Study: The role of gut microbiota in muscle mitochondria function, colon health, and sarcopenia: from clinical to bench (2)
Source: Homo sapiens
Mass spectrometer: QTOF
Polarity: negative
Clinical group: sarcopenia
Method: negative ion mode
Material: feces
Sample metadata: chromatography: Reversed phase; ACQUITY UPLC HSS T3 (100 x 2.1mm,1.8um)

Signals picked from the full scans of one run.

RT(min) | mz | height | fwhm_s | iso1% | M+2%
6.03 | 425.252 | 3.3e2 | 4 | - | -
6.04 | 610.357 | 7.3e2 | 3 | - | -
6.04 | 395.245 | 3.2e2 | 2 | - | -
6.05 | 327.112 | 6.9e2 | 4 | - | -
6.05 | 349.092 | 6.4e2 | 3 | - | -
6.05 | 185.154 | 4.8e2 | 2 | - | -
6.05 | 287.101 | 3.3e2 | 2 | - | -
6.05 | 467.301 | 3.2e2 | 4 | - | -
6.05 | 336.103 | 3.2e2 | 2 | - | -
6.06 | 481.277 | 9.7e2 | 3 | - | -
6.06 | 365.058 | 7.3e2 | 3 | - | -
6.06 | 303.067 | 5.7e2 | 4 | - | -
6.06 | 265.120 | 5.4e2 | 2 | - | -
6.06 | 103.977 | 4.9e2 | 31 | - | -
6.06 | 453.248 | 4.3e2 | 16 | - | -
6.06 | 511.301 | 4.2e2 | 2 | - | -
6.06 | 183.139 | 2.9e2 | 3 | - | -
6.07 | 267.100 | 4.5e2 | 3 | - | -
6.07 | 348.058 | 4.0e2 | 2 | - | -
6.07 | 521.126 | 7.0e2 | 3 | - | -
6.07 | 557.102 | 6.0e2 | 3 | - | -
6.07 | 351.180 | 4.9e2 | 35 | - | -
6.07 | 319.165 | 4.1e2 | 4 | - | -
6.07 | 325.201 | 4.0e2 | 23 | - | -
6.07 | 559.101 | 3.4e2 | 2 | - | -
6.07 | 520.908 | 3.2e2 | 8 | - | -
6.09 | 455.263 | 4.3e2 | 32 | - | -
6.10 | 495.331 | 6.3e2 | 3 | - | -
6.11 | 371.150 | 6.7e2 | 3 | - | -
6.11 | 471.287 | 3.8e2 | 2 | - | -
6.11 | 311.998 | 3.3e2 | 5 | - | -
6.12 | 439.268 | 5.1e2 | 24 | - | -
6.12 | 177.845 | 2.8e2 | 2 | - | -
6.12 | 198.808 | 2.8e2 | 3 | - | -
6.12 | 218.876 | 2.6e2 | 8 | - | -
6.12 | 203.832 | 5.4e2 | 49 | - | -
6.12 | 341.196 | 4.5e2 | 16 | - | -
6.13 | 136.892 | 3.4e2 | 4 | - | -
6.13 | 125.874 | 3.3e2 | 6 | - | -
6.13 | 138.019 | 2.6e2 | 3 | - | -
6.15 | 255.159 | 3.2e2 | 11 | - | -
6.15 | 241.793 | 3.1e2 | 10 | - | -
6.16 | 449.219 | 6.4e2 | 5 | - | -
6.17 | 298.144 | 6.9e2 | 3 | - | -
6.17 | 405.264 | 3.1e2 | 8 | - | -
6.17 | 442.283 | 3.0e2 | 6 | - | -
6.17 | 143.991 | 2.8e2 | 5 | - | -
6.17 | 407.279 | 7.8e2 | 6 | - | -
6.17 | 443.210 | 3.6e2 | 3 | - | -
6.17 | 253.827 | 3.4e2 | 6 | - | -
6.17 | 443.256 | 3.1e2 | 4 | - | -
6.18 | 498.288 | 4.1e2 | 2 | - | -
6.18 | 394.243 | 3.7e2 | 6 | - | -
6.19 | 363.941 | 3.5e2 | 23 | - | -
6.20 | 220.845 | 4.9e2 | 30 | - | -
6.20 | 465.285 | 2.9e2 | 4 | - | -
6.21 | 472.244 | 3.2e2 | 3 | - | -
6.21 | 186.120 | 2.2e2 | 4 | - | -
6.21 | 129.092 | 6.7e2 | 5 | - | -
6.21 | 243.160 | 4.2e2 | 16 | - | -
6.22 | 411.237 | 4.2e2 | 16 | - | -
6.22 | 256.822 | 4.0e2 | 60 | - | -
6.23 | 415.215 | 6.3e2 | 6 | - | -
6.23 | 217.850 | 4.3e2 | 26 | - | -
6.23 | 78.959 | 3.5e2 | 4 | - | -
6.24 | 258.819 | 3.7e2 | 24 | - | -
6.25 | 290.142 | 7.2e2 | 7 | - | -
6.25 | 204.030 | 6.9e2 | 5 | - | -
6.25 | 159.045 | 5.5e2 | 4 | - | -
6.25 | 197.931 | 3.2e2 | 8 | - | -
6.26 | 195.933 | 8.0e2 | 70 | - | -
6.26 | 467.271 | 2.9e2 | 3 | - | -
6.26 | 299.186 | 9.0e2 | 4 | - | -
6.26 | 399.222 | 4.8e2 | 5 | - | -
6.26 | 125.874 | 3.1e2 | 4 | - | -
6.28 | 320.152 | 3.3e2 | 3 | - | -
6.30 | 194.956 | 3.9e2 | 29 | - | -
6.31 | 441.240 | 7.3e2 | 3 | - | -
6.31 | 224.826 | 4.5e2 | 66 | - | -
6.31 | 255.160 | 3.2e2 | 4 | - | -
6.33 | 179.841 | 3.7e2 | 7 | - | -
6.34 | 496.272 | 8.8e2 | 5 | 45 | -
6.35 | 415.215 | 4.1e2 | 2 | - | -
6.35 | 481.279 | 2.7e2 | 9 | - | -
6.36 | 465.286 | 3.9e2 | 61 | - | -
6.36 | 158.847 | 3.6e2 | 14 | - | -
6.36 | 166.865 | 4.4e2 | 27 | - | -
6.36 | 177.845 | 4.2e2 | 3 | - | -
6.36 | 343.212 | 3.8e2 | 8 | - | -
6.36 | 520.909 | 3.3e2 | 4 | - | -
6.38 | 493.314 | 4.2e2 | 19 | - | -
6.39 | 463.304 | 5.0e2 | 2 | - | -
6.39 | 585.307 | 3.1e2 | 2 | - | -
6.40 | 241.144 | 6.6e2 | 11 | - | -
6.40 | 218.006 | 4.1e2 | 19 | - | -
6.40 | 463.268 | 3.8e2 | 10 | - | -
6.40 | 171.102 | 2.7e2 | 5 | - | -
6.42 | 141.128 | 8.9e2 | 34 | - | -
6.42 | 145.864 | 3.2e2 | 4 | - | -
6.42 | 253.826 | 2.8e2 | 4 | - | -
6.43 | 327.217 | 3.1e2 | 16 | - | -
6.43 | 367.158 | 2.9e2 | 3 | - | -
6.44 | 448.305 | 9.8e2 | 3 | - | -
6.44 | 263.128 | 9.0e2 | 3 | - | -
6.44 | 467.299 | 3.4e2 | 10 | - | -
6.44 | 520.909 | 2.8e2 | 4 | - | -
6.46 | 509.347 | 3.8e2 | 6 | - | -
6.47 | 334.169 | 3.8e2 | 4 | - | -
6.48 | 335.185 | 5.2e2 | 25 | - | -
6.48 | 407.279 | 5.2e2 | 6 | - | -
6.49 | 329.232 | 9.1e2 | 5 | - | -
6.51 | 365.196 | 3.9e2 | 11 | - | -
6.51 | 363.942 | 3.4e2 | 9 | - | -
6.51 | 509.308 | 3.0e2 | 5 | - | -
6.51 | 511.325 | 2.6e2 | 3 | - | -
6.51 | 481.279 | 3.0e2 | 8 | - | -
6.51 | 157.087 | 2.6e2 | 5 | - | -
6.52 | 187.134 | 3.5e2 | 6 | - | -
6.52 | 343.212 | 3.3e2 | 3 | - | -
6.52 | 981.014 | 2.2e2 | 3 | - | -
6.54 | 263.627 | 5.7e2 | 3 | - | -
6.54 | 983.990 | 3.9e2 | 98 | - | -
6.55 | 192.958 | 9.4e2 | 83 | - | -
6.55 | 528.263 | 6.2e2 | 5 | - | -
6.55 | 227.128 | 4.0e2 | 4 | - | -
6.55 | 145.864 | 3.2e2 | 5 | - | -
6.56 | 509.287 | 1.1e3 | 3 | - | -
6.56 | 315.180 | 4.5e2 | 3 | - | -
6.56 | 397.205 | 4.6e2 | 5 | - | -
6.56 | 299.165 | 4.4e2 | 2 | - | -
6.56 | 482.267 | 3.3e2 | 2 | - | -
6.56 | 119.037 | 2.9e2 | 8 | - | -
6.58 | 379.254 | 5.0e2 | 2 | - | -
6.58 | 327.217 | 3.3e2 | 6 | - | -
6.58 | 418.213 | 3.0e2 | 2 | - | -
6.59 | 377.257 | 1.0e3 | 3 | - | -
6.59 | 439.250 | 4.2e2 | 3 | - | -
6.59 | 326.013 | 3.6e2 | 4 | - | -
6.59 | 634.888 | 3.2e2 | 3 | - | -
6.60 | 441.284 | 4.4e2 | 40 | - | -
6.61 | 499.915 | 3.0e2 | 5 | - | -
6.61 | 258.819 | 3.0e2 | 20 | - | -
6.61 | 364.937 | 3.0e2 | 13 | - | -
6.61 | 253.826 | 2.7e2 | 8 | - | -
6.61 | 210.949 | 7.9e2 | 62 | - | -
6.61 | 515.266 | 4.1e2 | 5 | - | -
6.61 | 551.304 | 3.6e2 | 10 | - | -
6.62 | 321.205 | 4.9e2 | 3 | - | -
6.62 | 439.268 | 3.3e2 | 5 | - | -
6.63 | 173.013 | 4.5e2 | 57 | - | -
6.63 | 484.300 | 3.7e2 | 2 | - | -
6.65 | 197.930 | 2.7e2 | 5 | - | -
6.65 | 437.253 | 2.4e2 | 2 | - | -
6.66 | 449.290 | 6.1e2 | 5 | - | -
6.66 | 405.263 | 6.7e2 | 5 | - | -
6.66 | 493.314 | 3.1e2 | 8 | - | -
6.66 | 371.188 | 2.9e2 | 2 | - | -
6.67 | 255.160 | 7.5e2 | 4 | - | -
6.67 | 399.185 | 3.4e2 | 5 | - | -
6.68 | 500.320 | 6.6e2 | 3 | - | -
6.68 | 475.301 | 4.6e2 | 4 | - | -
6.69 | 389.268 | 5.3e2 | 3 | - | -
6.69 | 981.014 | 3.3e2 | 8 | - | -
6.70 | 443.256 | 4.3e2 | 2 | - | -
6.70 | 495.330 | 4.3e2 | 13 | - | -
6.71 | 202.153 | 7.7e2 | 27 | - | -
6.71 | 298.144 | 5.3e2 | 3 | - | -
6.71 | 286.126 | 2.5e2 | 3 | - | -
6.71 | 143.991 | 3.6e2 | 3 | - | -
6.74 | 270.974 | 2.8e2 | 10 | - | -
6.75 | 253.827 | 2.9e2 | 5 | - | -
6.76 | 82.954 | 6.0e2 | 349 | - | -
6.76 | 259.190 | 5.2e2 | 2 | - | -
6.76 | 551.303 | 2.8e2 | 4 | - | -
6.77 | 515.267 | 6.1e2 | 5 | - | -
6.77 | 297.150 | 3.0e2 | 2 | - | -
6.77 | 153.868 | 2.9e2 | 4 | - | -
6.77 | 634.886 | 2.4e2 | 2 | - | -
6.78 | 182.930 | 2.8e2 | 2 | - | -
6.80 | 463.305 | 2.8e2 | 4 | - | -
6.80 | 257.175 | 3.5e2 | 20 | - | -
6.82 | 955.968 | 4.9e2 | 369 | - | -
6.82 | 571.329 | 4.5e2 | 4 | - | -
6.82 | 285.206 | 2.7e2 | 3 | - | -
6.83 | 467.297 | 5.6e2 | 16 | - | -
6.83 | 467.276 | 3.8e2 | 11 | - | -
6.83 | 110.984 | 3.4e2 | 10 | - | -
6.84 | 119.947 | 6.0e2 | 62 | - | -
6.84 | 292.158 | 4.1e2 | 5 | - | -
6.84 | 158.939 | 3.9e2 | 9 | - | -
6.84 | 495.330 | 3.8e2 | 4 | - | -
6.85 | 417.321 | 8.7e2 | 64 | - | -
6.85 | 421.258 | 3.0e2 | 4 | - | -
6.85 | 387.971 | 4.6e2 | 2 | - | -
6.85 | 312.105 | 4.2e2 | 2 | - | -
6.85 | 389.967 | 3.7e2 | 2 | - | -
6.86 | 511.361 | 4.6e2 | 2 | - | -
6.86 | 393.228 | 3.6e2 | 4 | - | -
6.86 | 493.304 | 3.3e2 | 4 | - | -
6.86 | 529.866 | 2.7e2 | 3 | - | -
6.87 | 520.326 | 7.3e2 | 4 | - | -
6.87 | 493.312 | 3.8e2 | 7 | - | -
6.87 | 199.902 | 3.3e2 | 22 | - | -
6.87 | 634.888 | 2.8e2 | 3 | - | -
6.89 | 489.282 | 4.4e2 | 3 | - | -
6.90 | 465.239 | 4.9e2 | 2 | - | -
6.90 | 379.212 | 4.7e2 | 26 | - | -
6.90 | 157.088 | 4.0e2 | 4 | - | -
6.90 | 511.325 | 3.9e2 | 21 | - | -
6.90 | 492.257 | 3.8e2 | 2 | - | -
6.90 | 427.263 | 3.0e2 | 3 | - | -
6.90 | 335.186 | 1.1e3 | 3 | - | -
6.90 | 311.185 | 4.5e2 | 2 | - | -
6.90 | 493.290 | 4.2e2 | 33 | - | -
6.90 | 481.279 | 3.5e2 | 16 | - | -
6.90 | 451.306 | 3.0e2 | 4 | - | -
6.91 | 304.158 | 1.1e3 | 5 | - | -
6.91 | 141.128 | 3.2e2 | 2 | - | -
6.92 | 155.144 | 7.5e2 | 46 | - | -
6.92 | 187.134 | 4.6e2 | 5 | - | -
6.93 | 491.299 | 4.1e2 | 26 | - | -
6.94 | 479.300 | 6.2e2 | 6 | - | -
6.95 | 533.283 | 6.4e2 | 3 | - | -
6.95 | 506.263 | 3.9e2 | 2 | - | -
6.95 | 439.269 | 3.3e2 | 11 | - | -
6.96 | 465.319 | 6.8e2 | 4 | - | -
6.96 | 546.273 | 4.9e2 | 2 | - | -
6.96 | 484.284 | 4.5e2 | 2 | - | -
6.97 | 377.232 | 4.1e2 | 3 | - | -
6.97 | 530.307 | 3.2e2 | 2 | - | -
6.97 | 528.315 | 2.8e2 | 3 | - | -
6.98 | 537.341 | 2.4e2 | 4 | - | -
7.00 | 493.308 | 4.2e2 | 4 | - | -
7.00 | 467.299 | 4.1e2 | 18 | - | -
7.00 | 78.959 | 2.5e2 | 4 | - | -
7.00 | 393.277 | 5.0e2 | 60 | - | -
7.00 | 258.819 | 2.4e2 | 4 | - | -
7.01 | 285.207 | 5.7e2 | 4 | - | -
7.01 | 399.220 | 4.2e2 | 5 | - | -
7.03 | 405.263 | 6.4e2 | 3 | - | -
7.03 | 194.956 | 3.3e2 | 12 | - | -
7.05 | 509.309 | 6.1e2 | 41 | - | -
7.05 | 269.175 | 5.3e2 | 4 | - | -
7.05 | 145.865 | 4.0e2 | 36 | - | -
7.05 | 364.937 | 3.4e2 | 2 | - | -
7.05 | 411.235 | 2.9e2 | 5 | - | -
7.05 | 529.866 | 2.7e2 | 10 | - | -
7.05 | 507.295 | 2.4e2 | 3 | - | -
7.06 | 515.302 | 2.9e2 | 8 | - | -
7.08 | 483.294 | 3.9e2 | 44 | - | -
7.08 | 423.273 | 3.9e2 | 18 | - | -
7.08 | 485.306 | 3.3e2 | 4 | - | -
7.09 | 407.279 | 5.4e2 | 3 | - | -
7.10 | 553.320 | 4.8e2 | 11 | - | -
7.10 | 243.790 | 3.3e2 | 2 | - | -
7.10 | 467.289 | 3.2e2 | 5 | - | -
7.10 | 499.915 | 2.7e2 | 4 | - | -
7.10 | 477.321 | 2.6e2 | 3 | - | -
7.11 | 539.356 | 3.8e2 | 18 | - | -
7.11 | 591.316 | 3.2e2 | 4 | - | -
7.11 | 270.974 | 2.9e2 | 4 | - | -
7.12 | 110.984 | 4.3e2 | 13 | - | -
7.12 | 467.276 | 4.3e2 | 18 | - | -
7.12 | 469.315 | 3.6e2 | 15 | - | -
7.13 | 511.362 | 7.3e2 | 10 | - | -
7.14 | 658.343 | 1.1e3 | 3 | 37 | -
7.14 | 155.865 | 7.3e2 | 4 | - | -
7.14 | 631.324 | 6.9e2 | 3 | - | -
7.14 | 487.318 | 5.0e2 | 8 | - | -
7.14 | 417.263 | 4.6e2 | 4 | - | -
7.14 | 571.329 | 4.0e2 | 2 | - | -
7.14 | 537.339 | 3.2e2 | 8 | - | -
7.14 | 572.340 | 3.1e2 | 8 | - | -
7.15 | 153.868 | 9.1e2 | 6 | - | -
7.15 | 546.272 | 6.2e2 | 2 | - | -
7.15 | 656.327 | 4.6e2 | 4 | - | -
7.15 | 371.189 | 4.5e2 | 4 | - | -
7.15 | 514.337 | 4.4e2 | 7 | - | -
7.15 | 530.307 | 3.4e2 | 2 | - | -
7.15 | 533.284 | 7.9e2 | 3 | - | -
7.15 | 548.230 | 5.5e2 | 3 | - | -
7.16 | 356.171 | 6.7e2 | 4 | - | -
7.16 | 221.155 | 3.3e2 | 2 | - | -
7.16 | 393.228 | 3.2e2 | 8 | - | -
7.18 | 241.181 | 3.2e2 | 6 | - | -
7.18 | 513.286 | 2.9e2 | 3 | - | -
7.19 | 487.335 | 4.7e2 | 3 | - | -
7.19 | 379.212 | 3.3e2 | 6 | - | -
7.20 | 554.118 | 4.4e2 | 2 | - | -
7.20 | 223.134 | 4.2e2 | 2 | - | -
7.20 | 193.816 | 3.8e2 | 19 | - | -
7.20 | 439.269 | 3.3e2 | 8 | - | -
7.22 | 779.544 | 8.9e2 | 2 | - | -
7.22 | 550.109 | 8.8e2 | 3 | - | -
7.22 | 425.245 | 8.1e2 | 3 | - | -
7.22 | 552.108 | 7.2e2 | 4 | - | -
7.22 | 257.175 | 4.8e2 | 3 | - | -
7.22 | 197.962 | 3.3e2 | 4 | - | -
7.23 | 306.174 | 1.0e3 | 6 | - | -
7.23 | 471.271 | 7.3e2 | 4 | - | -
7.23 | 474.246 | 5.2e2 | 2 | - | -
7.23 | 493.310 | 4.7e2 | 14 | - | -
7.23 | 485.256 | 4.6e2 | 3 | - | -
7.23 | 364.938 | 3.0e2 | 9 | - | -
7.24 | 173.013 | 3.7e2 | 14 | - | -
7.25 | 407.279 | 8.8e2 | 3 | - | -
7.25 | 529.865 | 3.1e2 | 6 | - | -
7.25 | 224.826 | 2.5e2 | 4 | - | -
7.26 | 493.292 | 4.1e2 | 4 | - | -
7.26 | 195.772 | 3.9e2 | 5 | - | -
7.26 | 194.956 | 3.2e2 | 6 | - | -
7.29 | 487.340 | 8.0e2 | 3 | - | -
7.29 | 363.217 | 4.1e2 | 29 | - | -
7.29 | 523.317 | 4.0e2 | 3 | - | -
7.29 | 297.167 | 2.9e2 | 4 | - | -
7.30 | 191.857 | 3.1e2 | 4 | - | -
7.30 | 311.222 | 8.4e2 | 5 | - | -
7.31 | 379.212 | 2.8e2 | 5 | - | -
7.31 | 182.930 | 2.8e2 | 3 | - | -
7.32 | 523.362 | 2.9e2 | 2 | - | -
7.32 | 650.864 | 2.2e2 | 6 | - | -
7.33 | 197.906 | 1.1e3 | 11 | - | -
7.33 | 198.907 | 5.5e2 | 88 | - | -
7.34 | 211.946 | 9.3e2 | 11 | - | -
7.34 | 393.276 | 3.2e2 | 7 | - | -
7.37 | 145.865 | 3.4e2 | 15 | - | -
7.38 | 770.862 | 2.9e2 | 4 | - | -
7.39 | 364.938 | 3.9e2 | 31 | - | -
7.39 | 315.253 | 1.0e3 | 4 | - | -
7.39 | 172.884 | 5.6e2 | 13 | - | -
7.40 | 482.286 | 5.4e2 | 3 | - | -
7.41 | 465.319 | 6.2e2 | 4 | - | -
7.41 | 447.310 | 5.0e2 | 4 | - | -
7.41 | 199.902 | 4.0e2 | 11 | - | -
7.41 | 483.289 | 2.9e2 | 2 | - | -
7.43 | 465.285 | 4.3e2 | 6 | - | -
7.43 | 441.284 | 4.1e2 | 7 | - | -
7.43 | 119.947 | 4.1e2 | 17 | - | -
7.43 | 497.346 | 3.1e2 | 5 | - | -
7.44 | 493.292 | 4.3e2 | 4 | - | -
7.44 | 487.272 | 7.1e2 | 3 | - | -
7.44 | 573.194 | 4.2e2 | 3 | - | -
7.44 | 553.129 | 4.0e2 | 2 | - | -
7.44 | 534.248 | 3.0e2 | 3 | - | -
7.44 | 523.362 | 2.8e2 | 4 | - | -
7.44 | 485.306 | 2.8e2 | 2 | - | -
7.45 | 451.240 | 4.4e2 | 3 | - | -
7.45 | 555.220 | 4.1e2 | 2 | - | -
7.45 | 539.244 | 3.8e2 | 3 | - | -
7.45 | 449.326 | 3.4e2 | 2 | - | -
7.45 | 555.124 | 3.4e2 | 2 | - | -
7.45 | 467.299 | 3.2e2 | 5 | - | -
7.45 | 549.273 | 2.9e2 | 2 | - | -
7.45 | 194.956 | 2.4e2 | 3 | - | -
7.46 | 511.234 | 4.6e2 | 3 | - | -
7.46 | 512.326 | 3.8e2 | 5 | - | -
7.46 | 556.119 | 3.7e2 | 3 | - | -
7.47 | 493.312 | 5.7e2 | 15 | - | -
7.47 | 442.207 | 3.5e2 | 3 | - | -
7.48 | 493.352 | 4.3e2 | 2 | - | -
7.48 | 193.816 | 3.1e2 | 11 | - | -
7.48 | 270.974 | 3.0e2 | 15 | - | -
7.49 | 169.159 | 6.6e2 | 43 | - | -
7.49 | 451.303 | 3.8e2 | 3 | - | -
7.49 | 469.312 | 3.6e2 | 4 | - | -
7.49 | 173.013 | 3.5e2 | 9 | - | -
7.49 | 768.861 | 3.1e2 | 4 | - | -
7.49 | 572.343 | 3.4e2 | 7 | - | -
7.49 | 101.003 | 3.2e2 | 5 | - | -
7.49 | 472.244 | 2.7e2 | 6 | - | -
7.50 | 389.268 | 8.9e2 | 3 | - | -
7.50 | 512.218 | 5.0e2 | 9 | - | -
7.52 | 373.164 | 6.9e2 | 3 | - | -
7.52 | 313.238 | 5.4e2 | 3 | - | -
7.54 | 539.243 | 4.4e2 | 3 | - | -
7.54 | 552.247 | 4.1e2 | 3 | - | -
7.54 | 549.273 | 3.6e2 | 4 | - | -
7.54 | 497.346 | 2.9e2 | 9 | - | -
7.54 | 556.348 | 2.6e2 | 3 | - | -
7.54 | 449.243 | 1.2e3 | 4 | 33 | 36
7.54 | 516.148 | 7.8e2 | 3 | - | -
7.54 | 805.557 | 6.7e2 | 2 | - | -
7.54 | 573.194 | 5.9e2 | 3 | - | -
7.54 | 555.221 | 5.1e2 | 3 | - | -
7.54 | 197.963 | 3.5e2 | 15 | - | -
7.55 | 511.233 | 5.4e2 | 3 | - | -
7.55 | 556.119 | 5.1e2 | 3 | - | -
7.55 | 518.146 | 4.6e2 | 2 | - | -
7.56 | 473.287 | 1.0e3 | 5 | 33 | -
7.56 | 766.534 | 9.7e2 | 2 | 53 | -
7.56 | 499.915 | 3.2e2 | 5 | - | -
7.57 | 488.237 | 1.1e3 | 4 | - | -
7.57 | 499.328 | 4.9e2 | 3 | - | -
7.58 | 436.336 | 1.1e3 | 3 | - | -
7.58 | 429.332 | 4.6e2 | 2 | - | -
7.58 | 432.306 | 4.1e2 | 2 | - | -
7.58 | 465.286 | 3.3e2 | 14 | - | -
7.59 | 119.947 | 3.7e2 | 8 | - | -
7.59 | 569.313 | 6.1e2 | 4 | - | -
7.60 | 195.139 | 5.6e2 | 3 | - | -
